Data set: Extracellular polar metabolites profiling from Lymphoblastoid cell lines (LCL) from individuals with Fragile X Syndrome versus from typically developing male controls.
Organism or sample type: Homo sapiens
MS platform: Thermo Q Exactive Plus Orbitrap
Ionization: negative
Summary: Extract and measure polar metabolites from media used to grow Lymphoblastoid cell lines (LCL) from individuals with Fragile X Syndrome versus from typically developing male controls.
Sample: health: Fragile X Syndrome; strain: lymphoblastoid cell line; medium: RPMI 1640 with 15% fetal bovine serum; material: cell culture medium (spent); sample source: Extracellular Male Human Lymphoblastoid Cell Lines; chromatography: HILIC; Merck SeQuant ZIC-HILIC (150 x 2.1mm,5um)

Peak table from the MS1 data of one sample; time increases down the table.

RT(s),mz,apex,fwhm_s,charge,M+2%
126,315.254,1.6e5,8,1,-
126,763.561,1.4e5,12,1,-
126,269.139,1.3e5,8,-,-
126,106.043,9.9e4,9,-,-
126,84.019,9.8e4,10,-,-
126,255.631,8.7e4,7,-,-
126,178.072,7.2e4,6,-,-
126,207.088,6.4e4,7,-,-
126,192.077,6.3e4,6,-,-
126,113.023,5.4e4,13,-,-
126,182.056,5.1e4,7,-,-
126,107.060,4.8e4,7,-,-
126,126.055,4.5e4,12,-,-
126,365.118,9.9e4,7,1,-
126,616.471,6.3e4,12,1,-
128,217.976,1.3e5,6,-,-
128,119.043,9.7e4,87,-,-
128,280.131,7.1e4,7,-,-
128,604.329,6.8e4,10,-,-
128,115.002,6.5e4,17,-,-
128,219.175,6.4e4,6,-,-
128,164.065,6.0e4,6,-,-
128,96.044,5.6e4,9,-,-
128,122.054,5.6e4,10,-,-
128,371.059,5.3e4,7,-,-
128,350.085,4.4e4,4,-,-
129,483.169,2.6e5,7,1,-
129,320.102,2.1e5,20,2,-
129,201.022,1.7e5,7,-,-
129,272.124,1.6e5,9,2,-
129,169.122,1.3e5,9,-,-
129,279.630,1.0e5,7,-,-
129,236.078,9.4e4,5,-,-
129,151.039,8.9e4,9,-,-
129,501.217,7.9e4,8,1,-
129,185.117,7.4e4,24,-,-
129,138.018,6.2e4,10,-,-
129,99.924,5.0e4,6,-,-
129,253.144,8.6e4,7,-,-
131,579.391,7.1e4,10,1,-
131,187.133,5.7e4,13,-,-
131,329.233,4.5e4,14,-,-
131,248.990,4.3e4,6,-,-
132,241.084,2.0e5,3,-,-
132,115.014,2.0e5,10,-,-
132,223.073,1.4e5,3,-,-
132,232.084,1.3e5,3,-,-
132,146.046,1.2e5,10,-,-
132,176.093,1.2e5,4,-,-
132,269.116,1.1e5,4,-,-
132,244.084,1.1e5,3,-,-
132,215.068,1.0e5,38,-,-
132,119.048,8.4e4,10,-,-
132,131.060,8.0e4,10,-,-
132,141.029,7.9e4,10,-,-
132,173.117,6.9e4,12,-,-
132,270.111,6.8e4,4,-,-
132,168.040,6.3e4,12,-,-
132,245.115,6.1e4,4,-,-
132,244.120,5.9e4,9,-,-
132,256.084,5.8e4,9,-,-
132,227.093,5.4e4,4,-,-
132,234.099,5.4e4,4,-,-
132,432.312,5.3e4,9,-,-
132,245.079,5.0e4,4,-,-
132,263.105,5.0e4,9,-,-
132,221.067,4.9e4,4,-,-
132,353.233,4.9e4,10,-,-
132,235.083,4.8e4,4,-,-
132,283.131,4.7e4,4,-,-
132,305.127,4.6e4,4,-,-
132,169.086,4.4e4,6,-,-
132,260.115,4.4e4,4,-,-
132,273.132,1.9e5,7,2,-
132,437.267,1.7e5,10,-,-
133,165.040,3.4e5,9,-,-
133,396.087,2.5e5,6,1,-
133,418.069,2.3e5,8,1,-
133,171.059,1.9e5,7,-,-
133,193.048,1.2e5,7,-,-
133,158.060,1.2e5,9,-,-
133,199.006,6.7e4,7,-,-
133,136.891,6.2e4,6,-,-
133,72.008,6.2e4,10,-,-
133,94.037,5.5e4,7,-,-
133,174.055,5.0e4,6,-,-
133,431.022,4.7e4,6,-,-
134,409.236,2.9e5,12,1,-
134,355.073,1.7e5,6,1,-
134,389.027,1.2e5,6,-,-
134,435.252,9.9e4,14,-,-
134,689.172,7.6e4,6,-,-
134,395.066,5.5e4,9,-,-
134,296.082,4.3e4,7,-,-
135,333.593,3.7e5,9,-,-
135,117.033,2.4e5,9,-,-
135,114.037,1.4e5,10,-,-
135,417.074,1.2e5,7,-,-
135,582.342,8.6e4,9,1,-
135,236.038,7.1e4,6,-,-
135,474.134,8.4e4,7,1,-
135,492.127,6.4e4,9,-,-
135,438.271,4.6e4,10,-,-
136,277.018,1.7e5,6,-,-
136,155.107,1.2e5,10,-,-
136,305.096,8.5e4,9,-,-
136,135.944,7.4e4,55,-,-
136,288.619,5.8e4,10,-,-
136,124.039,5.6e4,9,-,-
137,246.077,5.9e4,7,-,-
137,494.325,4.4e4,7,-,-
138,163.075,1.0e5,9,-,-
138,288.255,7.1e4,7,-,-
138,351.033,1.9e5,6,1,-
138,407.037,1.2e5,7,1,-
139,121.028,2.3e5,16,-,-
139,281.059,1.6e5,8,2,-
139,392.090,1.5e5,7,1,-
139,107.049,9.7e4,10,-,-
139,143.070,8.5e4,191,-,-
139,116.070,6.7e4,13,-,-
139,329.649,5.7e4,9,-,-
139,233.093,2.8e5,7,-,-
139,615.232,2.4e5,5,1,-
139,323.107,4.9e4,7,-,-
141,329.094,2.0e5,7,1,-
141,734.148,9.4e4,6,1,57
141,115.919,6.7e4,10,-,-
141,271.985,6.7e4,9,-,-
141,141.029,6.6e4,6,-,-
141,152.082,6.3e4,6,-,-
141,100.932,6.1e4,6,-,-
141,362.690,6.1e4,12,-,-
141,123.044,5.6e4,6,-,-
141,113.023,5.5e4,6,-,-
141,351.076,5.1e4,12,1,-
141,102.055,5.0e4,14,-,-
141,112.003,4.9e4,7,-,-
141,363.048,1.2e5,7,1,-
142,291.125,1.0e5,7,2,-
142,583.257,6.2e4,9,1,-
142,725.385,5.9e4,7,-,-
142,362.189,1.6e5,7,1,-
142,430.144,1.3e5,7,1,-
142,449.327,5.2e4,12,-,-
143,391.286,1.8e5,7,1,-
143,159.102,8.6e4,19,-,-
143,173.117,7.2e4,9,-,-
143,103.998,4.6e4,7,-,-
144,347.244,1.1e5,7,1,-
144,226.018,1.0e5,9,-,-
145,146.965,3.8e5,9,-,-
145,207.011,8.6e4,7,-,-
145,263.628,6.7e4,7,-,-
145,285.207,6.6e4,6,-,-
145,231.006,5.9e4,12,-,-
145,500.141,4.9e4,6,-,-
145,164.115,4.5e4,6,-,-
146,161.913,5.6e4,6,-,-
147,228.160,9.2e4,6,-,-
148,138.055,3.9e5,7,-,-
148,117.020,3.0e5,7,-,-
148,178.086,2.9e5,6,-,-
148,119.035,1.5e5,12,-,-
148,115.014,1.4e5,16,-,-
148,123.030,1.3e5,99,-,-
148,279.081,1.3e5,3,-,-
148,239.997,1.3e5,7,-,-
148,108.044,1.2e5,10,-,-
148,146.046,1.2e5,6,-,-
148,84.019,1.1e5,7,-,-
148,119.043,1.0e5,52,-,-
148,194.044,1.0e5,6,-,-
148,109.003,9.8e4,7,-,-
148,141.091,9.8e4,17,-,-
148,106.048,9.7e4,17,-,-
148,148.070,9.0e4,6,-,-
148,154.086,8.5e4,107,-,-
148,220.083,8.4e4,16,-,-
148,110.999,8.4e4,30,-,-
148,195.067,8.2e4,4,-,-
148,214.109,8.1e4,9,-,-
148,164.057,7.6e4,12,-,-
148,141.029,7.6e4,10,-,-
148,137.054,7.2e4,10,-,-
148,199.098,7.2e4,20,-,-
148,164.065,6.9e4,6,-,-
148,138.018,6.6e4,57,-,-
148,125.071,6.6e4,13,-,-
148,181.051,6.4e4,12,-,-
148,72.008,6.3e4,17,-,-
148,207.088,6.2e4,6,-,-
148,71.012,6.2e4,17,-,-
148,283.191,6.1e4,6,-,-
148,113.023,5.9e4,9,-,-
148,216.052,5.8e4,6,-,-
148,215.068,5.3e4,10,-,-
148,227.093,5.1e4,7,-,-
148,339.095,5.1e4,7,3,-
148,171.030,4.9e4,10,-,-
148,99.055,4.8e4,12,-,-
148,221.068,4.7e4,7,-,-
148,512.269,4.6e4,7,-,-
148,236.038,1.5e5,5,-,-
148,273.171,7.6e4,6,-,-
148,364.134,4.4e4,6,-,-
149,203.557,4.0e5,6,-,-
149,464.302,3.9e5,4,1,-
149,117.033,3.1e5,7,-,-
149,174.055,2.7e5,7,-,-
149,149.060,2.2e5,6,-,-
149,350.118,2.0e5,4,-,-
149,469.144,1.7e5,3,-,-
149,193.051,1.6e5,4,-,-
149,255.114,1.5e5,8,-,-
149,548.148,1.5e5,6,1,-
149,860.265,1.3e5,6,-,-
149,407.130,1.1e5,4,2,-
149,408.123,9.3e4,4,-,-
149,263.576,9.0e4,4,-,-
149,122.024,8.4e4,32,-,-
149,135.044,7.4e4,20,-,-
149,257.176,7.3e4,6,-,-
149,462.286,7.2e4,7,1,-
149,206.081,7.2e4,9,-,-
149,313.120,7.1e4,6,-,-
149,230.639,6.3e4,3,-,-
149,350.151,6.3e4,6,-,-
149,124.039,6.2e4,7,-,-
149,255.631,5.9e4,4,-,-
149,94.037,5.9e4,58,-,-
149,228.126,5.8e4,6,-,-
149,240.584,5.6e4,4,-,-
149,273.124,5.4e4,4,-,-
149,464.186,4.9e4,4,-,-
149,596.679,4.7e4,6,2,-
149,272.140,4.6e4,4,-,-
149,261.134,4.5e4,6,-,-
149,482.176,4.4e4,6,-,-
149,509.146,9.1e4,5,2,-
149,570.130,4.4e4,7,-,-
151,213.963,3.8e5,10,-,-
151,203.001,2.3e5,9,-,-
151,80.010,6.3e4,29,-,-
151,136.890,5.4e4,19,-,-
151,240.870,5.2e4,12,-,-
151,513.155,4.7e4,7,-,-
151,275.104,4.6e4,12,-,-
152,357.062,7.8e4,8,1,-
152,92.928,6.1e4,26,-,-
152,96.968,5.7e4,13,-,-
152,134.912,5.5e4,33,-,-
152,102.055,5.2e4,17,-,-
154,136.998,1.2e5,32,-,-
154,122.966,5.7e4,36,-,-
154,257.969,5.6e4,8,-,-
154,237.871,4.8e4,15,-,-
154,143.914,4.7e4,9,-,-
155,196.010,8.5e4,10,-,-
155,115.002,7.7e4,48,-,-
155,162.892,6.4e4,7,-,-
155,423.123,5.6e4,16,-,-
155,103.998,4.6e4,6,-,-
156,228.931,9.8e4,38,-,-
156,176.071,6.7e4,39,-,-
156,171.011,4.9e4,10,-,-
156,156.894,4.3e4,6,-,-
158,134.006,1.1e5,16,-,-
158,291.992,9.4e4,31,-,-
158,72.992,5.5e4,15,-,-
159,180.033,1.3e5,15,-,-
159,277.044,7.1e4,28,-,-
161,116.070,6.3e4,16,-,-
161,113.023,5.7e4,29,-,-
162,165.055,2.4e5,23,-,-
162,158.081,2.3e5,36,-,-
162,125.023,2.2e5,13,-,-
162,162.959,1.3e5,39,-,-
162,140.034,1.0e5,15,-,-
162,112.998,7.2e4,64,-,-
162,109.051,6.1e4,9,-,-
162,126.055,5.3e4,23,-,-
162,92.994,4.8e4,15,-,-
164,170.071,6.5e4,22,-,-
164,112.003,5.6e4,17,-,-
164,186.066,5.6e4,17,-,-
165,371.059,2.7e5,15,1,4
165,134.054,8.4e4,39,-,-
165,135.038,8.0e4,36,-,-
165,112.014,6.5e4,33,-,-
165,99.924,6.3e4,38,-,-
165,201.041,5.3e4,9,-,-
167,76.003,3.7e5,13,-,-
167,119.035,1.2e5,39,-,-
167,106.044,9.6e4,6,-,-
167,193.072,9.4e4,9,-,-
167,84.019,8.8e4,15,-,-
167,219.088,8.3e4,30,-,-
167,174.041,8.2e4,33,-,-
167,73.015,8.0e4,45,-,-
167,164.065,7.0e4,16,-,-
167,215.068,6.9e4,10,-,-
167,124.014,6.5e4,12,-,-
167,148.070,6.2e4,16,-,-
167,151.069,6.2e4,16,-,-
167,139.061,6.0e4,15,-,-
167,199.098,5.8e4,10,-,-
167,137.054,5.8e4,17,-,-
167,120.032,5.2e4,10,-,-
167,71.012,4.9e4,10,-,-
167,85.003,4.6e4,7,-,-
167,154.025,4.5e4,7,-,-
168,117.020,3.0e5,28,-,-
168,115.014,1.3e5,16,-,-
168,100.998,1.3e5,15,-,-
168,207.088,1.1e5,29,-,-
168,168.040,8.7e4,16,-,-
168,215.104,8.1e4,15,-,-
168,217.084,7.9e4,13,-,-
168,72.008,7.8e4,33,-,-
168,131.060,7.1e4,10,-,-
168,186.041,7.0e4,10,-,-
168,181.051,7.0e4,38,-,-
168,149.071,7.0e4,15,-,-
168,215.057,6.7e4,7,-,-
168,168.077,6.6e4,12,-,-
168,163.069,6.5e4,6,-,-
168,235.073,6.5e4,9,-,-
168,231.088,6.3e4,4,-,-
168,176.065,6.1e4,12,-,-
168,206.068,5.9e4,19,-,-
168,216.052,5.9e4,16,-,-
168,198.041,5.8e4,10,-,-
168,127.014,5.7e4,13,-,-
168,194.056,5.4e4,7,-,-
168,221.068,4.7e4,10,-,-
168,74.989,4.5e4,13,-,-
170,131.070,9.9e4,33,-,-
171,220.064,7.9e4,16,-,-
172,118.926,6.1e4,39,-,-
172,123.044,5.4e4,25,-,-
174,115.039,3.4e5,23,-,-
174,109.028,4.9e4,7,-,-
177,187.081,1.2e5,39,-,-
177,106.043,1.1e5,9,-,-
177,116.034,9.9e4,87,-,-
177,76.987,9.2e4,9,-,-
177,125.071,8.7e4,25,-,-
177,106.036,8.2e4,10,-,-
177,124.058,8.2e4,42,-,-
177,155.045,8.2e4,7,-,-
177,84.044,7.5e4,6,-,-
177,72.992,7.4e4,12,-,-
177,83.032,6.2e4,25,-,-
177,163.050,6.2e4,9,-,-
177,124.014,6.0e4,7,-,-
177,71.012,5.9e4,7,-,-
177,124.039,5.9e4,16,-,-
177,168.077,5.7e4,9,-,-
177,179.093,5.1e4,9,-,-
178,148.070,6.9e4,6,-,-
178,186.041,6.3e4,13,-,-
178,119.048,5.9e4,29,-,-
178,211.081,5.0e4,7,-,-
180,156.066,6.4e4,35,-,-
180,80.010,5.9e4,15,-,-
180,115.919,4.5e4,9,-,-
181,107.060,6.9e4,16,-,-
181,93.027,6.2e4,6,-,-
181,102.055,5.3e4,19,-,-
181,147.075,4.5e4,9,-,-
181,158.126,4.3e4,7,-,-
183,209.045,5.8e4,22,-,-
183,176.071,4.7e4,6,-,-
184,134.912,4.9e4,9,-,-
184,219.175,4.6e4,22,-,-
186,263.028,6.1e4,17,-,-
187,134.060,2.5e5,25,-,-
189,106.043,1.2e5,7,-,-
189,161.913,7.2e4,60,-,-
189,110.999,7.0e4,20,-,-
189,215.104,6.9e4,12,-,-
189,171.030,6.5e4,6,-,-
189,131.060,6.2e4,23,-,-
189,179.093,6.1e4,9,-,-
189,116.070,5.3e4,22,-,-
189,103.998,4.7e4,7,-,-
190,121.028,4.1e5,36,-,-
190,132.038,1.6e5,26,-,-
190,277.976,8.1e4,20,-,-
190,141.020,7.4e4,9,-,-
190,192.077,7.3e4,25,-,-
190,175.025,6.1e4,20,-,-
190,194.056,5.7e4,12,-,-
191,117.019,4.0e5,15,-,-
191,179.053,3.9e5,25,-,-
191,155.035,3.0e5,22,-,-
191,237.089,2.7e5,3,-,-
191,199.062,2.3e5,10,-,-
191,239.105,2.2e5,25,-,-
